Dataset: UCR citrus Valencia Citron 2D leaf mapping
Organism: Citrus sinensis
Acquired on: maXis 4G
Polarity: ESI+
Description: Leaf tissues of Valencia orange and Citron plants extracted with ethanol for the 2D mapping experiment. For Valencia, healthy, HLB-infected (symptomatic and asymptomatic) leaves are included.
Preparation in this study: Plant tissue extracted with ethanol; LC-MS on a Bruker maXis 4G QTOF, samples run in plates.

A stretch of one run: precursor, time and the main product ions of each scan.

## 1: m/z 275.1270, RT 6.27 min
25-100%: 176.047, 204.040, 219.068
5-25%: 145.064, 155.086, 173.003, 175.041, 177.055, 207.936, 216.940, 220.070, 233.080, 234.949, 240.999

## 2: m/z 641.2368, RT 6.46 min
25-100%: 315.083, 399.141
5-25%: 233.082, 243.099, 297.073, 316.092, 351.117, 400.147
0-5%: 234.081, 298.075, 392.125, 397.160, 398.172, 399.045

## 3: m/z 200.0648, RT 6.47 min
25-100%: 106.992, 114.971, 158.002, 158.932, 167.085, 168.004, 176.977, 177.049, 184.052, 185.050, 186.060, 189.057, 196.049, 200.065

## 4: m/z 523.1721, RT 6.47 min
25-100%: 265.082, 281.078
5-25%: 267.102, 282.082, 283.093, 299.088, 523.172
0-5%: 254.115, 280.131, 300.096, 498.488, 504.165, 507.522, 520.194

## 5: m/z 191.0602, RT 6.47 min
25-100%: 148.034, 151.025, 154.034, 177.047, 183.077, 186.055, 189.058
5-25%: 143.080, 161.033, 168.057, 168.943, 169.055, 177.018, 191.057

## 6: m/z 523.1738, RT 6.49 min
25-100%: 265.085, 281.075, 299.088, 498.530, 523.179
5-25%: 127.121, 217.210, 229.084, 267.105, 283.095, 313.139, 329.139, 370.844, 521.154

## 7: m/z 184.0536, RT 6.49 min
25-100%: 142.987, 161.037, 170.040, 173.051
5-25%: 138.994, 146.981, 152.028, 155.051, 159.968, 162.035, 177.976, 180.056, 181.049, 182.053

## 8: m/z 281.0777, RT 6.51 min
25-100%: 279.150, 281.077
5-25%: 115.079, 121.059, 133.032, 148.048, 211.076, 215.923, 233.116, 234.027, 249.085, 254.073, 257.102, 266.137

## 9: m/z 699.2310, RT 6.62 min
25-100%: 324.124, 346.105, 376.117
5-25%: 325.128, 347.107, 354.131, 361.237, 374.087, 376.068, 377.122, 378.138, 388.133, 391.157, 416.103

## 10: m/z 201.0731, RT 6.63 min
25-100%: 178.056, 187.061
5-25%: 140.033, 149.999, 150.956, 157.097, 159.033, 169.057, 169.195, 173.094, 176.974, 181.012, 201.074
0-5%: 142.047

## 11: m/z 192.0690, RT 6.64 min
25-100%: 178.058, 187.062, 190.066
5-25%: 140.027, 142.079, 152.067, 169.051, 180.054, 180.790, 181.195, 182.102, 188.066, 189.023, 192.069

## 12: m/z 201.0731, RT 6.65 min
25-100%: 178.058, 187.061, 201.072
5-25%: 149.036, 169.053, 176.979, 181.068, 189.053
0-5%: 151.044, 169.033, 183.012, 184.064, 185.066, 190.068

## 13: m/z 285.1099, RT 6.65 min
25-100%: 187.032, 210.128, 211.064, 229.079, 248.071, 260.101, 262.066, 265.305, 274.088, 277.075, 282.105, 282.834, 283.097, 285.113

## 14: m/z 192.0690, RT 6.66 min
25-100%: 178.058, 187.063, 190.067
5-25%: 129.034, 148.049, 149.034, 159.055, 169.058, 179.058, 180.052, 181.055, 186.994, 189.065, 192.069

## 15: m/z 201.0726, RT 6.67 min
25-100%: 178.056, 187.063, 201.074
5-25%: 169.052, 192.075, 199.071
0-5%: 128.953, 132.971, 176.972, 178.209, 186.048, 188.047, 190.050, 190.082

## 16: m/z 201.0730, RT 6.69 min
25-100%: 178.058, 187.063, 201.075
5-25%: 88.078, 114.973, 152.045, 158.964, 160.046, 164.048, 167.086, 168.964, 173.048, 176.981, 188.113

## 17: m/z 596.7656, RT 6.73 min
25-100%: 281.079, 335.125, 336.123, 337.106, 337.273, 367.195, 557.273
5-25%: 161.074, 169.097, 203.045, 337.135, 368.194, 446.527, 595.186

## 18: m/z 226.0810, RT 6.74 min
25-100%: 90.976, 115.054, 138.966, 143.051, 175.038, 187.010, 187.037, 201.055, 202.040, 203.062, 212.071, 214.064
5-25%: 119.122, 200.013

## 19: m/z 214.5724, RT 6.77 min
25-100%: 203.064, 212.070
5-25%: 85.068, 147.042, 147.877, 156.089, 166.070, 178.081, 182.041, 182.186, 184.038, 191.047, 194.053, 203.229

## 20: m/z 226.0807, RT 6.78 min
25-100%: 147.046, 175.038, 194.062, 199.074, 203.064, 212.072, 213.051, 215.073, 224.074
5-25%: 167.085, 176.037, 207.986, 214.054, 221.079

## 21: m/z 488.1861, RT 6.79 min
25-100%: 341.123, 350.129, 488.187
5-25%: 265.082, 313.141, 332.119, 387.115
0-5%: 257.085, 297.118, 317.097, 335.105, 342.124, 343.126, 405.124

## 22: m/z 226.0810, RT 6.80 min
25-100%: 155.084, 156.974, 173.060, 175.039, 183.069, 184.972, 187.070, 203.064, 211.077, 212.069, 213.057, 215.055, 221.075, 224.079

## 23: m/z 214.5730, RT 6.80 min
25-100%: 194.049, 203.063, 212.070
5-25%: 143.998, 159.084, 161.040, 165.074, 175.227, 182.043, 193.057, 198.083, 204.077, 212.024, 213.067

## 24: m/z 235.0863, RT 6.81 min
25-100%: 182.041, 203.067, 212.073, 212.795, 222.071
5-25%: 170.033, 193.950, 210.962, 213.049, 215.064, 217.939, 221.075, 226.054, 232.046

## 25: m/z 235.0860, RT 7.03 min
25-100%: 175.035, 184.038, 203.065, 212.070, 224.080, 226.079, 235.087
5-25%: 128.065, 155.083, 166.039, 170.039, 193.034, 194.059, 225.060

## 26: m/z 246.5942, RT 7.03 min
25-100%: 131.048, 189.053, 214.055
5-25%: 124.090, 151.018, 173.066, 175.039, 186.026, 190.055, 193.042, 194.058, 233.082, 234.065, 236.098

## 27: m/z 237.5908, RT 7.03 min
25-100%: 175.033, 184.036, 194.058, 203.064, 212.071, 215.074, 224.081, 226.079, 235.086
5-25%: 147.037, 176.033, 193.044, 207.056, 221.066

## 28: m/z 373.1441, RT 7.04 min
25-100%: 257.080, 294.065, 313.092, 322.095, 335.126, 341.124, 350.129, 359.133
5-25%: 303.068, 331.046, 331.103, 349.060, 353.138, 371.144

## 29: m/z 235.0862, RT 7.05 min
25-100%: 175.033, 184.038, 203.066, 212.069, 235.088
5-25%: 155.086, 161.030, 166.027, 193.043, 194.061, 194.248, 221.072, 224.089, 226.083

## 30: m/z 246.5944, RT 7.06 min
25-100%: 131.053, 175.031, 176.178, 185.028, 189.051, 207.044, 214.105, 229.082, 234.072, 235.087, 241.045
5-25%: 124.093, 190.057, 224.083

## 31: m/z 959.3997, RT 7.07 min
25-100%: 335.125, 353.136, 647.261
5-25%: 336.128, 354.139, 648.265
0-5%: 257.081, 337.131, 376.156, 644.257, 644.758, 649.268

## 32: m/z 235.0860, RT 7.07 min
25-100%: 175.034, 184.038, 203.064, 235.085
5-25%: 155.087, 161.035, 161.131, 165.026, 166.037, 194.060, 196.045, 212.074, 221.080, 226.080

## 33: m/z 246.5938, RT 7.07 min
25-100%: 167.124, 168.045, 185.025, 186.025, 189.056, 190.058, 193.041, 199.069, 206.038, 233.083, 234.063, 241.045
5-25%: 177.057, 214.057

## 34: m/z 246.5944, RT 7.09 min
25-100%: 189.051, 190.055, 245.084
5-25%: 81.069, 131.048, 133.059, 159.043, 175.145, 176.046, 187.039, 191.055, 213.104, 221.931, 241.928

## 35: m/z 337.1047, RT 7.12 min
25-100%: 337.106
5-25%: 97.995, 119.083, 187.050, 202.850, 219.104, 261.974, 282.081, 294.920, 308.094, 315.086, 319.798, 330.898, 335.124

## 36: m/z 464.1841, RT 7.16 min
25-100%: 265.082, 464.180
5-25%: 200.108, 222.087, 229.084, 240.089, 266.082
0-5%: 163.022, 187.047, 283.098, 409.885, 423.214, 423.490, 426.865

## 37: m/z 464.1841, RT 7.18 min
25-100%: 265.084, 464.179
5-25%: 154.950, 161.131, 222.089, 223.092, 239.096, 265.054, 266.088, 267.087, 286.839, 290.904, 303.055, 383.097

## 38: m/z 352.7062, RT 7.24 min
25-100%: 117.068, 137.097, 145.102, 174.082, 178.100, 253.148, 270.115, 281.162, 323.190, 323.682, 325.097, 339.116, 342.091, 349.053

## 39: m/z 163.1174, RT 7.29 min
25-100%: 141.085, 163.116
5-25%: 81.067, 84.956, 110.922, 120.080, 121.086, 134.095, 135.090, 146.058, 147.051, 148.073, 149.121, 155.088

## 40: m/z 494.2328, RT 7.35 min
25-100%: 213.058, 224.146, 266.151, 422.179, 476.234, 477.232, 494.234
5-25%: 207.102, 229.086, 260.144, 266.086, 313.152, 332.198, 436.189

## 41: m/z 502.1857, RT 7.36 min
25-100%: 258.076, 286.072, 502.185
5-25%: 202.086, 215.059, 242.284, 259.081, 287.075, 288.078, 484.170
0-5%: 214.048, 243.052, 273.068, 381.285

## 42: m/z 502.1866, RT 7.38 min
25-100%: 258.075, 286.070, 502.188
5-25%: 215.057, 242.283, 259.077, 287.074, 288.084, 381.275
0-5%: 202.086, 229.098, 284.089, 484.180, 500.165

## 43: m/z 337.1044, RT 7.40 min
25-100%: 147.120, 195.052, 337.108
5-25%: 98.976, 134.103, 159.036, 159.115, 177.043, 295.161, 314.187, 314.684, 315.186, 323.687, 335.260

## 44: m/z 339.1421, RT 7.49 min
25-100%: 195.055, 337.103
5-25%: 97.994, 119.086, 184.071, 187.110, 192.903, 200.063, 281.917, 290.900, 307.891, 310.115, 334.024, 337.199

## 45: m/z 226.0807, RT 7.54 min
25-100%: 159.044, 175.039, 184.959, 187.036, 194.098, 195.103, 203.061, 210.059, 224.086
5-25%: 135.116, 169.025, 177.822, 191.174, 192.085

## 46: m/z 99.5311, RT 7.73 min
25-100%: 87.006, 96.006, 97.010

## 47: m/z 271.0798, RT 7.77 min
25-100%: 262.075, 271.081
5-25%: 165.070, 168.044, 189.058, 199.076, 210.071, 211.078
0-5%: 134.973, 177.049, 179.047, 181.063, 185.055, 225.090

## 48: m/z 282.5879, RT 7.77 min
25-100%: 262.073, 271.081, 280.086
5-25%: 168.045, 210.069, 272.084
0-5%: 159.042, 165.069, 177.052, 181.064, 189.055, 225.094, 271.027, 281.081

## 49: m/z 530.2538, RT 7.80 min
25-100%: 189.054, 203.069, 283.134, 485.197, 486.199
5-25%: 131.049, 190.058, 215.073, 229.086, 269.113, 284.134, 363.086, 530.256
0-5%: 204.073

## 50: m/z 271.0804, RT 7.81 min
25-100%: 271.080
5-25%: 136.916, 177.057, 191.071, 203.074, 206.041, 209.058, 225.089, 256.102, 262.079, 262.194, 263.080, 267.019, 267.938

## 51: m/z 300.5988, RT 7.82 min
25-100%: 262.075, 271.080, 280.087, 289.090
5-25%: 177.047, 181.066, 183.083, 225.093, 272.088, 287.092, 289.033, 298.095, 299.068
0-5%: 213.026

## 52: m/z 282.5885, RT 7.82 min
25-100%: 262.076, 271.081, 280.084
5-25%: 210.069, 225.091, 271.042, 271.286, 272.091
0-5%: 168.047, 177.051, 182.068, 186.056, 193.057, 201.063

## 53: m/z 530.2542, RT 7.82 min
25-100%: 189.055, 203.069, 485.195, 486.201
5-25%: 131.050, 159.042, 229.087, 255.103, 283.132, 309.142, 363.090, 528.166, 530.253
0-5%: 258.075

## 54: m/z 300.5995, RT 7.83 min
25-100%: 271.082, 280.087, 289.091
5-25%: 177.050, 211.077, 262.078, 287.099
0-5%: 168.058, 171.081, 209.068, 210.065, 227.074, 272.073, 299.056

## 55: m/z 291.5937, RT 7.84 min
25-100%: 271.078, 280.076, 289.090
5-25%: 155.985, 172.952, 183.090, 186.058, 204.015, 209.061, 210.906, 242.931, 243.068, 251.067, 262.073

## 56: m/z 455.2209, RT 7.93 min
25-100%: 121.028, 159.081, 189.055, 229.086, 292.117
5-25%: 107.083, 113.064, 122.034, 131.046, 180.063, 203.076, 233.080, 309.145, 359.132

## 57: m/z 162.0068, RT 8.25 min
25-100%: 79.053, 107.048, 107.065, 116.001, 136.044, 148.044, 149.020, 149.061

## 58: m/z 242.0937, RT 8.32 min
25-100%: 182.042, 189.057, 191.045, 195.054, 210.072, 219.077, 242.093
5-25%: 141.019, 159.038, 177.042, 200.058, 200.200, 201.068, 218.070

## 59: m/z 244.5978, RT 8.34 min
25-100%: 182.039, 189.055, 191.045, 210.072, 219.077, 222.080, 242.095
5-25%: 131.048, 165.070, 177.045, 201.063, 211.076, 213.059, 228.081

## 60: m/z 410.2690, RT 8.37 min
25-100%: 180.065, 410.268
5-25%: 121.023, 213.053, 248.135, 255.145, 255.829, 282.087, 311.194, 339.353, 364.840, 366.214, 368.882, 370.380
